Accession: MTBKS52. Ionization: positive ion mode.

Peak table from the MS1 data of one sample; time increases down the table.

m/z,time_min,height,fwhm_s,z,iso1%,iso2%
527.493,15.91,1.9e1,6,-,-,-
633.375,15.91,1.8e1,3,-,-,-
181.121,15.91,1.7e1,4,-,-,-
113.969,15.91,1.4e1,7,-,-,-
567.522,15.91,5.7e1,7,-,-,-
534.474,15.91,4.9e1,7,-,-,-
704.668,15.91,2.2e1,6,-,-,-
509.456,15.91,1.9e1,4,-,-,-
827.416,15.91,1.8e1,5,-,-,-
646.581,15.92,6.5e1,14,1,47,-
574.495,15.92,5.6e1,7,-,-,-
664.625,15.92,5.1e1,8,-,-,-
540.506,15.92,5.1e1,4,-,-,-
591.528,15.92,4.8e1,6,-,-,-
397.277,15.92,4.4e1,5,-,-,-
674.615,15.92,3.9e1,15,-,-,-
597.558,15.92,3.3e1,3,-,-,-
633.559,15.92,3.1e1,4,-,-,-
482.436,15.92,2.7e1,6,-,-,-
436.344,15.92,2.3e1,9,-,-,-
782.515,15.92,1.7e1,9,-,-,-
634.585,15.93,6.5e1,7,-,-,-
650.607,15.93,6.3e1,9,-,-,-
607.545,15.93,4.5e1,5,-,-,-
101.513,15.93,2.1e1,11,-,-,-
533.445,15.93,2.0e1,4,-,-,-
595.558,15.94,5.1e1,18,-,-,-
441.293,15.95,7.8e1,7,-,-,-
568.539,15.95,7.4e1,15,-,-,-
563.490,15.95,4.1e1,4,-,-,-
644.565,15.95,4.1e1,4,-,-,-
539.495,15.95,3.5e1,8,-,-,-
512.484,15.95,3.1e1,3,-,-,-
680.647,15.95,3.0e1,5,-,-,-
575.501,15.95,2.8e1,7,-,-,-
145.954,15.95,2.2e1,8,-,-,-
608.572,15.96,6.9e1,6,-,-,-
660.595,15.96,4.9e1,22,-,-,-
551.500,15.96,3.7e1,7,-,-,-
549.476,15.96,2.7e1,4,-,-,-
